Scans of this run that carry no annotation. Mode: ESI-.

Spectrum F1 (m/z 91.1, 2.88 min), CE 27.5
++++, >60% | 90.9
++, 5-25% | 58.9, 70.9
+, <5% | 89.0

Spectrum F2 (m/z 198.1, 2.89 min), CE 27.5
++++, >60% | 181.0

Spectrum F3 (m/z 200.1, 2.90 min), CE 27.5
++++, >60% | 183.1
++, 5-25% | 181.9

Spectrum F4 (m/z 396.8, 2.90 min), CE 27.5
++++, >60% | 198.1
+, <5% | 181.0

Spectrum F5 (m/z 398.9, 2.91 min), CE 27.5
++++, >60% | 198.0
+++, 25-60% | 199.0, 199.9
+, <5% | 180.9

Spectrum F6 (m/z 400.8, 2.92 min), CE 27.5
++++, >60% | 198.0, 199.0, 200.1, 201.0
++, 5-25% | 192.0, 383.1
+, <5% | 207.0, 272.3, 382.3

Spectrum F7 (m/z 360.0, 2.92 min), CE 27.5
++++, >60% | 270.0
+++, 25-60% | 312.1
++, 5-25% | 198.1
+, <5% | 240.1, 300.0, 342.0

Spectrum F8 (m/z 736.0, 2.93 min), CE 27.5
++++, >60% | 255.0, 537.1
+++, 25-60% | 280.8
++, 5-25% | 221.1, 241.1, 283.1, 534.9, 536.4
+, <5% | 280.1, 371.1

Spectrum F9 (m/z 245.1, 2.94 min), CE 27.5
++++, >60% | 201.1

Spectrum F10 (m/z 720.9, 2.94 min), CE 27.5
++++, >60% | 360.0
++, 5-25% | 270.1, 312.0

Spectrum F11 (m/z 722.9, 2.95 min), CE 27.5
++++, >60% | 360.0
++, 5-25% | 269.9, 312.1, 361.0
+, <5% | 271.0

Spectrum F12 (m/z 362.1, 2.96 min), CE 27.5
++++, >60% | 272.0
+++, 25-60% | 200.1, 271.1, 313.1, 314.1
++, 5-25% | 198.0, 199.0, 270.0, 302.0, 344.1
+, <5% | 284.1, 301.1, 312.4, 325.0, 326.1, 343.0

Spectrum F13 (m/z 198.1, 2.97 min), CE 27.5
++++, >60% | 180.9
++, 5-25% | 181.9
+, <5% | 72.0, 165.0

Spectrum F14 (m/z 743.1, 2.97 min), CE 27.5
++++, >60% | 653.0
+++, 25-60% | 581.1
++, 5-25% | 269.9, 291.9, 491.2, 563.0, 582.1, 652.4, 654.2
+, <5% | 351.6, 360.0

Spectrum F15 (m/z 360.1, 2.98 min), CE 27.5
++++, >60% | 270.0
+++, 25-60% | 312.0
++, 5-25% | 198.1, 300.0, 324.2, 342.1
+, <5% | 282.1

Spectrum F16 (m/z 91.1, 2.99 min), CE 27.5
++++, >60% | 90.9
++, 5-25% | 58.9, 71.0
+, <5% | 88.9

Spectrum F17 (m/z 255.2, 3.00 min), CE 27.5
++++, >60% | 240.0
+++, 25-60% | 212.1
++, 5-25% | 241.2, 255.1
+, <5% | 211.1, 213.1

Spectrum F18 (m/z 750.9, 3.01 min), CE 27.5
++++, >60% | 375.2
+++, 25-60% | 255.0
+, <5% | 631.0

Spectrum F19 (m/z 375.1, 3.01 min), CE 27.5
++++, >60% | 255.1
+, <5% | 241.1

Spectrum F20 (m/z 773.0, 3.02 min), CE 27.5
++++, >60% | 653.2
++, 5-25% | 397.1, 457.1, 533.2, 535.2, 655.3, 753.4
+, <5% | 542.5, 543.4, 593.2, 639.1, 713.0, 754.3

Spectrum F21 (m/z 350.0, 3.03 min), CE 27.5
++++, >60% | 306.1
+, <5% | 332.1

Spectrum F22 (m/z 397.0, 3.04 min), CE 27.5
++++, >60% | 337.0
+++, 25-60% | 339.2
++, 5-25% | 256.2, 353.2, 379.0
+, <5% | 263.0, 305.1, 335.0, 338.1, 340.2, 354.5, 378.1

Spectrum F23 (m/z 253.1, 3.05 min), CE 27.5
++++, >60% | 131.0
+++, 25-60% | 209.1
++, 5-25% | 74.0, 113.0, 178.1, 235.1
+, <5% | 87.0, 120.9, 131.9, 179.1, 220.1, 223.5, 233.9

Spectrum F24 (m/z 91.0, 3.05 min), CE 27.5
++++, >60% | 90.9
++, 5-25% | 71.0
+, <5% | 58.9, 88.9

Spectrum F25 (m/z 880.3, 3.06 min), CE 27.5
++++, >60% | 858.1
+++, 25-60% | 859.1
++, 5-25% | 836.2, 837.1, 843.3, 849.1, 865.2
+, <5% | 844.1, 865.9

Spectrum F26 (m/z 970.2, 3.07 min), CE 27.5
++++, >60% | 952.3
+++, 25-60% | 737.2, 786.0, 953.2
++, 5-25% | 777.1, 951.6
+, <5% | 349.2, 738.0, 746.0, 778.0, 787.0, 917.3, 944.6, 960.8

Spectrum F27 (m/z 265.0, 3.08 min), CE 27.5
++++, >60% | 194.0
++, 5-25% | 195.1, 206.0
+, <5% | 152.0, 223.0, 237.1

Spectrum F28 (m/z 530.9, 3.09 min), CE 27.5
++++, >60% | 265.0

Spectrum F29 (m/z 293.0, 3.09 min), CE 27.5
++++, >60% | 249.0
++, 5-25% | 250.0

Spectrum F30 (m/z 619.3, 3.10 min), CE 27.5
++++, >60% | 575.4
+++, 25-60% | 208.1, 226.1, 504.4, 576.6, 601.3
++, 5-25% | 211.1, 310.2, 335.1, 340.3, 357.2, 409.3, 410.2, 448.4, 454.2, 470.3, 505.3, 506.3, 574.7, 600.2, 602.3, 603.2

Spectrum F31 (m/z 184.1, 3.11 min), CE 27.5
++++, >60% | 88.9, 139.0, 165.1
++, 5-25% | 57.2, 68.9, 72.8, 90.0, 101.0, 109.1, 113.1, 123.0, 125.0, 137.2, 140.1, 141.1, 141.9, 143.0, 150.9, 155.2, 156.1, 157.2, 165.9

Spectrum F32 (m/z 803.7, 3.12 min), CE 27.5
++++, >60% | 692.1, 693.0

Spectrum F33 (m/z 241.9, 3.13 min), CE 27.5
++++, >60% | 225.0

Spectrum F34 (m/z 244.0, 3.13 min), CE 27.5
++++, >60% | 226.9
++, 5-25% | 226.1

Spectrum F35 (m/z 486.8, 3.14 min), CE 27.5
++++, >60% | 242.0, 244.0
++, 5-25% | 225.0, 227.1, 243.1

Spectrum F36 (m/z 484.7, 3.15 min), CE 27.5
++++, >60% | 242.0
+, <5% | 225.0

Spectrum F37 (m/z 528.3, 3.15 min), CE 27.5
++++, >60% | 366.2
+++, 25-60% | 334.1
++, 5-25% | 300.2, 335.2, 367.2, 508.9, 510.0
+, <5% | 358.3, 390.2, 511.1

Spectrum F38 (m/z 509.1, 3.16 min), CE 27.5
++++, >60% | 241.9, 243.9
++, 5-25% | 224.9, 226.9, 242.9, 244.9
+, <5% | 226.0, 262.9, 265.0

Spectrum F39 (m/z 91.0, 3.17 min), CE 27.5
++++, >60% | 90.9
++, 5-25% | 59.0, 70.9
+, <5% | 88.8

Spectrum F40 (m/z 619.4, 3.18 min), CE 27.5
++++, >60% | 575.4
+++, 25-60% | 226.2, 576.5
++, 5-25% | 208.1, 211.1, 264.1, 409.2, 410.2, 504.3, 600.3, 601.2, 602.3
+, <5% | 227.3, 273.4, 354.1, 365.3, 373.7, 376.1, 377.3, 456.2, 574.3

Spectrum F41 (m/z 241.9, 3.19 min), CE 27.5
++++, >60% | 224.9
+, <5% | 223.1, 226.0

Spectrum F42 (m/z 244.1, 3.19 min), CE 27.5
++++, >60% | 226.9
++, 5-25% | 225.2, 226.2, 228.0
+, <5% | 199.0, 200.1

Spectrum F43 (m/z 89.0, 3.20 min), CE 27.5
++++, >60% | 88.9

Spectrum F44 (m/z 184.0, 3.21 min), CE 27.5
++++, >60% | 89.0, 139.0, 165.0
+++, 25-60% | 93.1, 140.0
++, 5-25% | 57.1, 64.2, 97.0, 101.0, 109.0, 111.1, 121.0, 125.2, 136.4, 137.1, 141.2, 144.9, 147.2, 150.3, 154.9, 165.8, 167.1

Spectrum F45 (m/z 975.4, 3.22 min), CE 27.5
++++, >60% | 952.8
+++, 25-60% | 953.7
++, 5-25% | 930.7, 937.5, 943.5, 956.6, 959.8
+, <5% | 826.2, 864.0, 915.9, 916.6, 931.4, 938.4, 944.4, 951.3, 957.4, 958.0, 960.7, 965.4

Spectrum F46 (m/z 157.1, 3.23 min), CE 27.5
++++, >60% | 157.0
++, 5-25% | 113.0, 139.1
+, <5% | 95.0, 99.1, 101.6, 112.0, 116.1, 117.1, 125.0, 126.1, 127.0, 128.2, 129.1, 138.2

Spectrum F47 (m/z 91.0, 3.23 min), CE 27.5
++++, >60% | 90.9
++, 5-25% | 58.9, 71.0
+, <5% | 88.9

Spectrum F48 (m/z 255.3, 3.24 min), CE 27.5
++++, >60% | 180.9, 192.0, 237.0
+++, 25-60% | 185.0, 193.3, 210.0, 211.0, 212.0, 238.1
++, 5-25% | 170.3, 182.2, 182.9, 186.9, 209.3, 225.2, 227.1, 232.0, 236.0, 238.9, 240.2, 255.2
+, <5% | 165.2

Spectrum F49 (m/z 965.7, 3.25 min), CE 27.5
++++, >60% | 950.3
+++, 25-60% | 951.2
++, 5-25% | 941.3, 942.1
+, <5% | 944.3, 947.4

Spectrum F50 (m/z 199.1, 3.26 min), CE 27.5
++++, >60% | 181.0
+++, 25-60% | 154.8, 199.1
++, 5-25% | 127.0, 136.9, 166.1, 167.0, 182.0, 182.9
+, <5% | 111.1, 125.9, 130.0, 135.0, 153.2, 155.9, 164.8, 171.0, 183.9

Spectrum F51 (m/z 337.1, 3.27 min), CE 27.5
++++, >60% | 293.1
++, 5-25% | 294.1

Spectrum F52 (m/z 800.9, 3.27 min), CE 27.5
++++, >60% | 690.1
++, 5-25% | 690.9
+, <5% | 668.1

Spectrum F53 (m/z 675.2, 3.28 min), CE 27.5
++++, >60% | 337.0
+++, 25-60% | 293.2
++, 5-25% | 277.1, 338.1
+, <5% | 278.1, 294.1, 630.1

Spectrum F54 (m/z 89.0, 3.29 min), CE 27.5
++++, >60% | 88.9

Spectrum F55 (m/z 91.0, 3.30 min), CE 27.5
++++, >60% | 90.9
++, 5-25% | 59.0, 71.0
+, <5% | 88.9

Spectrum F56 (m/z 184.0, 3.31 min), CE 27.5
++++, >60% | 89.0, 139.0, 165.0
++, 5-25% | 69.0, 87.1, 97.0, 101.0, 109.1, 125.2, 126.9, 136.9, 140.1, 140.9, 152.8, 156.9, 166.0, 167.0
+, <5% | 95.0, 121.1, 123.3, 150.7, 153.4

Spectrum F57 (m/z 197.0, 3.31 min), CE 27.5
++++, >60% | 124.9
++, 5-25% | 153.1, 165.0, 181.1
+, <5% | 135.1, 151.8, 154.1, 179.1, 180.5, 197.2

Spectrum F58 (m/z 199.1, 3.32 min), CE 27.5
++++, >60% | 127.0, 180.9
+++, 25-60% | 199.2
++, 5-25% | 126.0, 129.9, 137.0, 154.3, 155.1, 156.0, 167.0, 182.1, 183.0, 191.1
+, <5% | 72.1, 107.0, 111.0, 125.2, 127.9, 134.0, 153.0, 166.0, 171.0

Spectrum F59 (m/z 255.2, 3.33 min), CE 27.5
++++, >60% | 211.2
++, 5-25% | 74.0, 180.1, 210.1, 212.1, 237.1, 255.2
+, <5% | 131.0, 180.9, 197.7, 199.0, 235.6, 238.1

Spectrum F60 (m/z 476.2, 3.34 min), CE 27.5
++++, >60% | 281.1
+, <5% | 194.0, 282.0

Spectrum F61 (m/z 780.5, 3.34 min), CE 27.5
++++, >60% | 736.3, 762.3
+++, 25-60% | 718.3, 737.5, 763.3
++, 5-25% | 383.4, 605.2, 631.3, 719.4
+, <5% | 427.2, 436.3, 540.4, 587.1, 633.7, 650.6, 717.2, 757.6, 759.2

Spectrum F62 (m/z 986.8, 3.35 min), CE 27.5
++++, >60% | 968.8, 969.7
++, 5-25% | 865.3, 866.0, 874.6, 895.8, 905.1, 906.1, 941.4
+, <5% | 794.5, 897.0, 912.5, 920.6, 946.5, 955.6, 956.9, 964.5, 965.6, 967.0, 970.5, 976.9, 977.8

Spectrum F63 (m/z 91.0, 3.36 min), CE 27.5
++++, >60% | 91.0
++, 5-25% | 71.0
+, <5% | 59.0, 89.0

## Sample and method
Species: Rattus norvegicus
Instrument: Thermo Q Exactive Orbitrap
Study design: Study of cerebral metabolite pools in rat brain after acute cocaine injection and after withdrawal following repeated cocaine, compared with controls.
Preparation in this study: Brain hemisphere flash frozen in liquid nitrogen; reversed phase ACE Excel 2 C18-PFP column (100 x 2.1 mm, 2 um); Thermo Q Exactive Orbitrap, positive and negative modes.
Material: brain tissue
Method: negative mode, reversed phase C18-PFP
This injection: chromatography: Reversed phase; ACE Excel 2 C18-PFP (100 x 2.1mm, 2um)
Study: Cocaine administration and withdrawal
